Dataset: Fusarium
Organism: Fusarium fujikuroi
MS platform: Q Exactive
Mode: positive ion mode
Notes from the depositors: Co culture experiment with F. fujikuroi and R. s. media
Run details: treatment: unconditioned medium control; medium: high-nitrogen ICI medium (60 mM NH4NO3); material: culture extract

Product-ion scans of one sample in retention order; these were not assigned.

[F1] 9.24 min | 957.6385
msms = {76.0403: 5, 158.0813: 6, 159.1172: 2, 209.1327: 5, 213.1647: 3, 227.1429: 6, 319.2422: 16, 320.2463: 4, 337.2529: 45, 338.2562: 13, 412.2847: 100, 413.2882: 30, 414.2949: 4, 430.2961: 4, 472.3062: 3}

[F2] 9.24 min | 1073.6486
msms = {76.0403: 7, 158.0811: 6, 209.1336: 3, 215.1796: 4, 227.1428: 3, 229.1588: 3, 319.2431: 8, 321.2579: 9, 337.2528: 24, 338.2562: 6, 339.2683: 21, 340.2723: 6, 412.2846: 39, 413.2881: 11, 414.3002: 100, 415.3035: 26, 502.2197: 11, 503.2276: 12, 504.2264: 25, 505.2257: 23, 506.2231: 21, 507.2234: 5}

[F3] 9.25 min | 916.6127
msms = {76.0402: 4, 84.0816: 2, 158.0809: 5, 209.1331: 5, 213.1642: 2, 227.1427: 5, 319.2427: 15, 320.2455: 4, 337.2531: 43, 338.2567: 12, 412.2848: 100, 413.2881: 30, 414.2909: 2}

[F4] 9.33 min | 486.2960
msms = {105.0706: 2, 115.0759: 3, 174.1153: 6, 187.1235: 6, 231.1855: 4, 241.1700: 15, 242.1733: 3, 256.1933: 5, 269.2013: 2, 297.1965: 100, 298.1998: 23, 369.2175: 23, 370.2209: 7, 425.2801: 11, 426.2838: 3, 440.3032: 3}

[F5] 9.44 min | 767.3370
msms = {61.0117: 3, 84.0816: 2, 89.0428: 20, 107.0525: 3, 135.0809: 100, 136.0843: 6, 173.0963: 10, 191.1071: 16, 227.0834: 39, 228.0867: 4, 229.0802: 7, 325.1800: 10, 457.2382: 2, 511.2244: 9, 512.2286: 3, 513.2231: 3, 767.3372: 19}

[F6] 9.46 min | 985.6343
msms = {76.0403: 9, 84.0816: 3, 158.0813: 8, 159.1172: 3, 199.1483: 3, 209.1328: 7, 213.1642: 5, 215.1798: 3, 227.1434: 9, 227.1783: 4, 319.2421: 23, 320.2473: 5, 321.2580: 5, 337.2527: 60, 338.2558: 13, 339.2680: 15, 340.2716: 3, 412.2847: 100, 413.2880: 31, 414.3001: 60, 415.3036: 17, 500.3008: 3}

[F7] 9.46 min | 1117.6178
msms = {313.1311: 27, 314.1373: 12, 364.2118: 30, 407.1689: 19, 422.1837: 15, 435.2398: 21, 461.2157: 30, 462.2211: 12, 480.2196: 11, 493.2211: 13, 507.2223: 25, 508.2290: 22, 536.2225: 18, 550.2968: 47, 551.2989: 17, 594.2816: 58, 595.2847: 19, 637.2859: 13, 638.2944: 66, 639.2971: 25, 668.3052: 100, 669.3083: 39}

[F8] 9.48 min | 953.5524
msms = {339.2671: 3, 410.1898: 3, 414.3008: 10, 415.3058: 3, 467.2119: 10, 468.2195: 40, 469.2232: 12, 484.2328: 3, 485.2235: 21, 486.2299: 100, 487.2337: 28, 488.2302: 5, 502.2410: 3, 503.2398: 8, 504.2407: 86, 505.2435: 28, 506.2419: 17}

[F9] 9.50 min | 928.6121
msms = {76.0404: 4, 158.0815: 3, 215.1796: 4, 278.1763: 2, 304.1920: 2, 321.2578: 10, 339.2639: 17, 340.2695: 4, 414.3004: 100, 415.3036: 29, 416.3070: 3, 432.3105: 3}

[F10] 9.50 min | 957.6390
msms = {76.0404: 7, 158.0813: 7, 227.1426: 7, 319.2430: 15, 337.2528: 46, 338.2564: 13, 339.2671: 14, 367.3213: 10, 412.2848: 100, 413.2880: 25, 414.3004: 60, 415.3039: 19, 486.2214: 7, 488.2272: 10, 489.2292: 24, 490.2284: 10, 504.2304: 7, 505.2328: 9, 506.2405: 32, 507.2406: 59, 508.2392: 48, 509.2406: 14}

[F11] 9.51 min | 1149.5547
msms = {84.0816: 19, 270.0535: 9, 309.0898: 32, 310.0926: 5, 327.1007: 16, 337.0850: 5, 354.0866: 5, 392.0908: 8, 456.1575: 13, 482.1379: 23, 483.1481: 6, 511.1640: 100, 512.1666: 30, 538.1555: 8, 539.1588: 73, 540.1611: 20, 638.2910: 5, 640.2187: 10, 668.2157: 50, 668.3107: 5, 669.2153: 19, 670.2216: 7}

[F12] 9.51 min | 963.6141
msms = {84.0816: 11, 259.1442: 2, 264.2676: 2, 270.2795: 3, 282.2792: 28, 283.2831: 5, 300.2899: 42, 301.2933: 7, 318.3006: 100, 319.3039: 20, 414.3014: 5}

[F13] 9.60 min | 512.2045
msms = {100.1129: 3, 101.0241: 3, 117.0551: 5, 135.0809: 31, 136.0843: 3, 161.0961: 3, 173.0964: 15, 175.0605: 10, 191.1071: 2, 209.1176: 8, 227.0835: 100, 228.0869: 16, 229.0804: 28, 309.1340: 3, 355.2637: 7, 359.1405: 3}

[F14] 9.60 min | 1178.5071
msms = {313.1313: 43, 314.1360: 16, 364.2118: 40, 407.1682: 27, 422.1841: 20, 435.2405: 29, 449.2160: 25, 453.2257: 19, 461.2163: 42, 462.2220: 15, 493.2203: 15, 507.2226: 42, 508.2298: 34, 536.2253: 33, 550.2976: 60, 551.3000: 23, 594.2817: 63, 595.2859: 17, 638.2953: 89, 639.2991: 30, 668.3058: 100, 669.3080: 38}

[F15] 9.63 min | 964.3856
msms = {84.0819: 4, 267.1369: 4, 282.2795: 4, 290.0993: 9, 300.2899: 7, 318.3009: 20, 319.3058: 2, 335.1253: 6, 406.1638: 4, 414.3008: 6, 436.1739: 3, 454.1833: 100, 455.1865: 22, 497.2145: 5, 533.1912: 23, 534.1962: 7, 535.1932: 4}

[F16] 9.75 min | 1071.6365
msms = {76.0404: 5, 158.0814: 6, 159.1168: 2, 199.1482: 3, 209.1332: 8, 213.1642: 5, 227.1431: 9, 227.1785: 4, 241.1953: 2, 319.2426: 22, 320.2473: 5, 337.2529: 56, 338.2562: 14, 412.2849: 100, 413.2882: 29, 414.2892: 2, 430.2949: 3, 500.3017: 3, 547.3241: 17, 548.3267: 6}

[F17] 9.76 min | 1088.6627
msms = {76.0404: 2, 158.0815: 3, 209.1328: 3, 227.1433: 3, 319.2424: 11, 320.2469: 3, 337.2527: 36, 338.2562: 9, 412.2847: 100, 413.2881: 28, 430.2955: 6, 500.3005: 7, 501.3041: 3}

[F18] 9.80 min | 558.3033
msms = {107.0485: 3, 135.0810: 9, 136.0843: 4, 227.0834: 5, 229.0802: 5, 440.1806: 38, 452.2803: 2, 470.2880: 100, 471.2912: 33, 472.2949: 4}

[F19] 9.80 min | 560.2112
msms = {107.0476: 3, 179.0340: 5, 185.1330: 3, 196.0610: 14, 211.1095: 3, 213.1276: 3, 214.0715: 4, 229.0804: 7, 256.0810: 5, 318.1494: 4, 336.1599: 3, 346.1426: 2, 364.1526: 3, 378.1709: 3, 425.1558: 5, 440.1806: 100, 441.1837: 27, 442.1873: 4, 452.2827: 3, 470.2883: 89, 471.2913: 58, 472.2952: 10}

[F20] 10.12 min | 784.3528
msms = {253.1314: 24, 391.1839: 29, 392.1916: 17, 407.1686: 100, 408.1706: 20, 449.2158: 68, 450.2176: 17, 466.2323: 17, 469.1943: 21, 470.2009: 17, 484.2052: 59, 485.2091: 20, 512.1999: 64, 513.2030: 20, 540.2298: 24, 541.2837: 20, 569.2728: 21, 596.2825: 39, 624.2764: 41, 754.3411: 41, 755.3463: 28, 784.3486: 19}

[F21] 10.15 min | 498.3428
msms = {101.0605: 3, 105.0706: 5, 115.0759: 4, 117.0549: 3, 135.0810: 5, 143.0704: 4, 159.1170: 3, 209.1333: 3, 213.1641: 4, 227.0835: 24, 227.1432: 5, 229.0805: 5, 245.1536: 6, 319.2426: 7, 337.2525: 11, 355.2633: 100, 356.2666: 33, 357.2695: 4, 373.2748: 5, 409.3102: 5, 411.2515: 3, 412.2878: 5}

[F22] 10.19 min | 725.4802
msms = {72.0819: 4, 86.0973: 33, 115.0760: 3, 181.1336: 23, 185.1653: 16, 209.1289: 100, 210.1323: 12, 213.1601: 16, 215.1404: 8, 294.2181: 8, 296.1970: 8, 310.1756: 5, 314.2084: 3, 322.2130: 91, 323.2162: 16, 337.2540: 7, 393.2864: 13, 394.2860: 3, 412.2826: 4, 421.2812: 16, 422.2849: 5}

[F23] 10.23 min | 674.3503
msms = {117.0557: 3, 337.2545: 3, 470.2849: 6, 524.3329: 4, 525.3389: 4, 526.3177: 3, 584.3586: 7, 585.3604: 8, 586.3355: 100, 587.3394: 36, 588.3439: 6, 614.3287: 19, 615.3307: 9}

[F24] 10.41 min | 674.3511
msms = {117.0549: 2, 337.2538: 3, 470.2874: 6, 471.2933: 2, 524.3357: 5, 525.3386: 5, 542.3444: 4, 543.3506: 3, 584.3547: 6, 585.3587: 7, 586.3353: 100, 587.3385: 38, 588.3433: 5, 614.3651: 6, 615.3710: 3}

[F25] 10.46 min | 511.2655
msms = {73.0658: 3, 135.0809: 100, 136.0842: 10, 173.0963: 3, 177.0912: 10, 209.1173: 3, 254.1023: 21, 255.1054: 3, 266.1300: 3, 313.1438: 2, 343.1541: 2, 353.2478: 3, 355.2632: 8, 361.1646: 22, 362.1678: 4, 376.1883: 4, 433.2219: 6}

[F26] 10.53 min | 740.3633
msms = {337.2544: 17, 347.1950: 17, 402.1893: 17, 407.1684: 100, 408.1716: 24, 425.2057: 17, 426.2405: 32, 440.2167: 39, 441.2209: 17, 449.2166: 46, 466.2322: 36, 468.2090: 44, 481.2474: 15, 496.2409: 15, 509.2381: 40, 525.2827: 19, 552.2932: 36, 580.2863: 39, 638.2944: 28, 639.2945: 23, 710.3522: 43, 711.3542: 20}

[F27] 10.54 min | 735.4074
msms = {84.0817: 100, 85.0849: 5, 112.0764: 5, 117.0579: 5, 120.0811: 4, 130.0657: 4, 140.0710: 13, 157.0761: 3, 158.0842: 9, 160.0758: 8, 170.0600: 4, 184.0735: 4, 216.1598: 8, 231.1492: 6, 259.1443: 13, 304.1443: 5, 317.1287: 3, 327.2281: 16, 328.2308: 3, 332.1392: 4, 355.2232: 7, 467.2500: 7}

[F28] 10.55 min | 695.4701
msms = {72.0819: 3, 86.0973: 26, 181.1338: 24, 185.1650: 10, 209.1289: 80, 210.1322: 10, 213.1606: 13, 284.1974: 3, 294.2177: 9, 319.2432: 4, 322.2127: 100, 323.2159: 20, 326.2444: 4, 337.2538: 11, 393.2867: 24, 394.2895: 7, 412.2863: 4, 421.2808: 57, 422.2847: 15, 466.3315: 3, 534.3651: 6, 554.3453: 3}

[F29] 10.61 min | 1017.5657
msms = {332.1104: 17, 333.1129: 2, 496.1942: 28, 497.1968: 8, 544.3612: 100, 545.3647: 35, 546.3676: 3}

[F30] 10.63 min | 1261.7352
msms = {407.1693: 74, 425.2037: 13, 436.2079: 20, 440.2163: 31, 449.2163: 46, 450.2216: 12, 466.2320: 40, 467.2337: 12, 468.2097: 34, 481.2406: 16, 509.2369: 41, 525.2813: 29, 552.2903: 55, 580.2872: 100, 581.2897: 22, 638.2905: 25, 639.2972: 14, 709.3456: 47, 710.3494: 85, 711.3583: 29, 740.3638: 89, 741.3660: 42}

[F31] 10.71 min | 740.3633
msms = {253.1311: 16, 337.2531: 16, 347.1937: 19, 366.1659: 13, 402.1891: 28, 407.1691: 100, 408.1717: 27, 425.2061: 17, 426.2415: 28, 440.2162: 44, 449.2162: 45, 466.2313: 33, 468.2110: 40, 481.2439: 17, 509.2367: 32, 525.2808: 14, 552.2935: 29, 580.2860: 38, 638.2942: 27, 639.2953: 15, 710.3517: 43, 711.3522: 16}

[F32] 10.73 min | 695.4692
msms = {72.0818: 4, 86.0973: 28, 158.1173: 3, 181.1338: 26, 185.1651: 11, 209.1289: 85, 210.1323: 10, 213.1602: 14, 227.1762: 3, 252.1715: 3, 280.1660: 4, 284.1971: 3, 294.2176: 8, 308.1971: 3, 322.2129: 100, 323.2159: 21, 326.2450: 5, 393.2868: 24, 394.2910: 5, 421.2809: 61, 422.2839: 14, 534.3646: 5}

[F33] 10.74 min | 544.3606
msms = {86.0609: 4, 101.0606: 6, 115.0757: 4, 117.0552: 3, 135.0809: 15, 185.1333: 3, 209.0218: 2, 211.1123: 2, 213.1277: 5, 227.0836: 26, 241.1222: 3, 245.2009: 6, 320.1658: 2, 395.2557: 2, 413.2655: 5, 454.2929: 3, 455.2792: 4, 472.3033: 5, 484.3035: 100, 485.3071: 32, 486.3057: 5, 544.3553: 87}

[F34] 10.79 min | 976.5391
msms = {332.1106: 18, 333.1133: 3, 335.1254: 4, 337.2530: 2, 352.1515: 3, 355.2640: 7, 418.1619: 2, 427.3205: 12, 436.1730: 2, 445.3302: 10, 496.1944: 100, 497.1976: 30, 498.2019: 2, 503.3344: 90, 504.3378: 30}

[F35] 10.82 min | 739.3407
msms = {115.0757: 2, 117.0552: 4, 209.1319: 3, 302.1373: 3, 319.2431: 2, 337.2531: 6, 402.1887: 34, 403.1915: 8, 407.1695: 5, 440.2169: 3, 449.2166: 3, 460.1942: 9, 461.2001: 3, 468.2132: 3, 478.2034: 5, 552.2935: 3, 563.2779: 4, 639.2894: 19, 640.2922: 7, 667.2812: 5, 710.3517: 1, 739.3409: 100}

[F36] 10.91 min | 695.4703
msms = {86.0973: 22, 181.1338: 29, 185.1649: 12, 209.1290: 80, 210.1325: 10, 213.1599: 14, 227.1426: 5, 294.2183: 7, 319.2425: 11, 322.2128: 100, 323.2162: 19, 337.2525: 26, 338.2567: 6, 393.2875: 21, 394.2856: 8, 412.2852: 13, 421.2808: 50, 422.2834: 13, 466.3316: 13, 534.3644: 5, 554.3464: 6, 660.3741: 7}

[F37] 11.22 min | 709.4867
msms = {72.0819: 3, 86.0973: 25, 115.0759: 4, 181.1340: 19, 185.1656: 10, 209.1289: 71, 210.1323: 8, 213.1599: 16, 227.1763: 4, 294.1805: 3, 294.2174: 9, 319.2419: 3, 322.2128: 100, 323.2155: 19, 326.2431: 7, 337.2529: 7, 393.2861: 24, 394.2924: 5, 421.2808: 53, 422.2839: 18, 534.3683: 6, 650.3658: 7}

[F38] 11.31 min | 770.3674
msms = {71.0865: 3, 81.0707: 3, 95.0864: 2, 107.0498: 3, 115.0758: 3, 135.0809: 60, 136.0841: 4, 173.0963: 17, 191.1072: 3, 209.1175: 79, 210.1208: 8, 227.0834: 100, 228.0865: 13, 229.0804: 20, 337.2534: 3, 341.3044: 5, 359.1412: 6, 376.2596: 4, 399.2139: 3}

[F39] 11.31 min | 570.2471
msms = {57.0346: 3, 86.0608: 4, 115.0761: 2, 117.0550: 18, 135.0209: 3, 135.0809: 17, 159.0653: 16, 161.0960: 4, 173.0961: 13, 227.0834: 100, 228.0868: 12, 229.0804: 21, 233.1017: 3, 307.1533: 3, 337.2514: 3, 355.2633: 14, 356.2663: 5, 359.1404: 3, 395.2561: 4, 427.3224: 4, 428.3232: 2, 484.3040: 13}

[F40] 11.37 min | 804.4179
msms = {84.0817: 100, 160.0760: 44, 183.0922: 38, 200.0715: 7, 270.1494: 11, 271.1562: 7, 299.1761: 7, 301.1761: 57, 302.1797: 12, 325.1557: 15, 330.1606: 66, 331.1665: 12, 358.1548: 64, 359.1588: 17, 416.2346: 11, 444.2255: 8, 469.2232: 21, 470.2261: 7, 493.2435: 9, 587.3375: 6, 658.3237: 25, 659.3278: 11}

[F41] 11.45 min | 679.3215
msms = {73.0294: 4, 84.0816: 25, 115.0760: 4, 117.0556: 4, 143.0709: 4, 156.0783: 4, 158.0823: 2, 183.0632: 5, 187.0732: 11, 209.1329: 4, 227.1439: 3, 319.2431: 6, 337.2521: 15, 351.1569: 100, 352.1601: 23, 353.1609: 2, 358.1621: 8, 412.2835: 8, 444.2012: 2, 466.3310: 5, 484.3426: 4, 679.3202: 92}

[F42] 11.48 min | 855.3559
msms = {405.0580: 100, 406.0616: 24, 407.0644: 2, 413.2661: 42, 414.2695: 10, 473.2874: 76, 474.2906: 24, 475.2943: 3}

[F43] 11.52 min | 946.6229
msms = {245.1536: 2, 319.2423: 2, 337.2515: 6, 355.2633: 100, 356.2667: 27, 373.2739: 12, 374.2787: 4, 415.2844: 6, 435.2481: 14, 436.2535: 5, 443.2784: 4, 459.2481: 4, 468.3329: 3, 473.2860: 4, 495.2700: 3, 496.1954: 9, 497.1965: 2}

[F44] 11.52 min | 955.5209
msms = {355.2632: 11, 407.1673: 10, 408.1744: 29, 409.1822: 100, 410.1852: 28, 426.1861: 28, 427.1926: 79, 428.1968: 21, 429.1934: 6, 444.1978: 7, 445.2032: 54, 446.2076: 13, 462.2066: 5, 463.2116: 5, 473.2875: 10, 474.2901: 9, 487.2142: 17, 488.2170: 5, 503.2214: 6, 504.2257: 6, 505.2239: 36, 506.2271: 10}

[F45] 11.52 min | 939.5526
msms = {318.1503: 2, 355.2632: 8, 429.2303: 11, 430.2357: 3, 447.2418: 52, 448.2450: 12, 465.2522: 44, 466.2554: 11, 473.2887: 4, 489.2568: 100, 490.2608: 31, 491.2645: 5, 507.2629: 12, 508.2693: 4, 558.3748: 3}

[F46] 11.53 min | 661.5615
msms = {83.0865: 4, 84.0816: 12, 97.1015: 2, 268.3000: 100, 269.3040: 21, 286.3106: 67, 287.3139: 15, 337.2531: 4, 376.2594: 58, 377.2626: 14, 572.3343: 5, 574.3508: 10, 575.3533: 5}

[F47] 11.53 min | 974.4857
msms = {267.1357: 6, 335.1252: 10, 336.1278: 3, 337.2538: 2, 352.1493: 5, 355.2633: 26, 356.2662: 11, 360.1045: 15, 418.1631: 2, 436.1729: 7, 473.2899: 9, 496.1930: 2, 506.1765: 5, 524.1891: 100, 525.1936: 32}

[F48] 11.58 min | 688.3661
msms = {105.0705: 3, 134.0968: 4, 186.2219: 3, 268.2997: 13, 269.3031: 4, 286.3104: 7, 319.2410: 2, 337.2527: 4, 338.2550: 2, 452.2762: 2, 470.2876: 33, 471.2906: 10, 511.3050: 5, 530.3094: 10, 531.3128: 3, 568.3248: 7, 584.3558: 2, 628.3455: 100, 629.3494: 36, 630.3530: 8, 688.3732: 64}

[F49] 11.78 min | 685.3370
msms = {107.0497: 5, 133.0650: 5, 134.0967: 11, 135.0809: 100, 136.0842: 11, 147.0809: 3, 173.0963: 34, 174.1000: 4, 191.1067: 7, 209.1173: 34, 210.1205: 5, 233.1174: 7, 319.2428: 4, 325.1802: 11, 337.2518: 8, 457.2370: 9, 458.2397: 4, 466.3330: 6, 467.3347: 4, 484.3465: 4, 511.3035: 5, 598.3277: 5}

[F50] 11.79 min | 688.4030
msms = {89.0607: 2, 115.0760: 2, 134.0964: 4, 135.0808: 20, 136.0841: 8, 173.0967: 7, 174.1000: 4, 209.1184: 5, 470.2857: 8, 511.3048: 11, 512.3087: 4, 542.3458: 100, 543.3493: 33, 544.3528: 5, 584.3567: 2, 599.3353: 2, 612.3539: 4, 628.3494: 5, 672.3749: 5, 688.4047: 58}

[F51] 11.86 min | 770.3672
msms = {71.0865: 2, 75.0450: 2, 95.0864: 2, 107.0497: 3, 135.0809: 100, 136.0842: 6, 149.0811: 2, 173.0963: 14, 191.1072: 5, 227.0835: 74, 228.0868: 9, 229.0805: 14, 283.1542: 22, 284.1578: 3, 325.1802: 30, 326.1830: 5, 341.3053: 3, 511.2251: 21, 512.2285: 7, 513.2237: 6}

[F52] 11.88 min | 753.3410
msms = {75.0451: 2, 107.0500: 3, 135.0809: 100, 136.0843: 6, 173.0964: 14, 191.1070: 4, 227.0835: 60, 228.0868: 7, 229.0802: 10, 283.1541: 13, 325.1802: 20, 326.1847: 4, 337.2544: 3, 466.3315: 3, 511.2253: 7, 512.2288: 3, 513.2256: 3}

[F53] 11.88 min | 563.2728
msms = {76.0403: 4, 156.0787: 3, 158.0812: 3, 209.1328: 3, 227.1436: 4, 284.1261: 5, 302.1369: 7, 319.2423: 7, 337.2529: 12, 402.1888: 100, 403.1922: 22, 404.1942: 3, 412.2849: 9}

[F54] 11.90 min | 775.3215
msms = {67.0554: 1, 81.0708: 1, 134.0975: 1, 135.0810: 6, 136.0851: 2, 173.0968: 1, 184.0741: 2, 229.0805: 5, 230.0839: 2, 325.1817: 1, 326.1841: 1, 385.2756: 1, 398.2406: 2, 514.2264: 1, 614.3293: 1, 682.3048: 1, 686.3871: 7, 687.3928: 3, 739.3444: 21, 740.3495: 8, 741.3487: 1, 775.3215: 100}

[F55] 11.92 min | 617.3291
msms = {115.0759: 4, 117.0551: 3, 135.0808: 2, 211.1121: 2, 213.1276: 3, 227.0887: 13, 413.2667: 10, 414.2694: 2, 469.2940: 10, 470.2938: 3, 471.3085: 16, 472.3112: 4, 485.2856: 7, 486.2926: 6, 527.3529: 8, 528.3395: 4, 529.3140: 100, 530.3176: 34, 531.3197: 7, 557.3082: 17, 558.3080: 5, 615.3652: 6}

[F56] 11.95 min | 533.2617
msms = {105.0704: 6, 121.0652: 5, 135.0810: 5, 159.0655: 5, 254.1152: 14, 272.1258: 7, 372.1783: 100, 373.1815: 24, 375.1624: 4, 411.1982: 12, 412.1837: 7, 413.1882: 7, 414.1974: 26, 415.1974: 13, 429.1977: 22, 430.1952: 21, 431.1905: 27, 432.2056: 24, 433.2090: 13, 447.2047: 5, 449.2024: 5, 450.2147: 7}

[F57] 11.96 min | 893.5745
msms = {107.9675: 11, 413.2662: 100, 414.2696: 25, 415.2769: 5, 431.2764: 6, 500.2584: 3, 501.2802: 6}

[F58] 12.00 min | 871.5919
msms = {159.1168: 2, 213.1640: 2, 245.1540: 5, 247.1688: 2, 319.2415: 4, 337.2531: 6, 338.2565: 2, 339.2927: 3, 355.2632: 100, 356.2666: 26, 357.2771: 7, 373.2737: 6, 443.2796: 4}

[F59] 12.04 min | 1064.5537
msms = {107.9678: 4, 132.9878: 13, 159.0653: 3, 337.2519: 3, 355.2630: 3, 413.2662: 100, 414.2696: 25, 431.2776: 6, 435.2487: 3, 454.2932: 2, 466.1962: 18, 467.1998: 6, 486.2277: 5, 489.2291: 3, 498.3179: 5, 501.2820: 29, 502.2867: 6, 513.3232: 3, 514.3142: 5, 523.2664: 4, 586.2581: 8, 587.2589: 3}

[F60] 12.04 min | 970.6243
msms = {76.0403: 5, 135.1172: 2, 158.0816: 4, 161.1326: 2, 201.1646: 2, 215.1799: 5, 252.1595: 2, 304.1915: 2, 321.2577: 9, 322.2620: 2, 339.2673: 22, 340.2717: 6, 355.2633: 3, 414.3004: 100, 415.3036: 31}

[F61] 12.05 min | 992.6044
msms = {355.2632: 5, 413.2675: 3, 454.2925: 26, 455.2961: 7, 514.3140: 100, 515.3173: 30, 516.3198: 3}

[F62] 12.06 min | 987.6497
msms = {76.0404: 3, 215.1798: 2, 321.2578: 4, 322.2615: 3, 339.2685: 13, 340.2732: 6, 355.2633: 6, 356.2669: 2, 414.3004: 100, 415.3038: 41, 416.3065: 10, 474.3199: 5}

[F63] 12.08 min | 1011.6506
msms = {76.0403: 5, 158.0814: 3, 161.1331: 3, 215.1796: 5, 229.1587: 2, 229.1956: 2, 304.1907: 3, 318.2079: 2, 321.2574: 9, 322.2616: 2, 339.2682: 24, 340.2722: 6, 413.2669: 2, 414.3006: 100, 415.3038: 26, 514.3137: 3, 531.2094: 3, 531.2872: 2, 533.2083: 3}
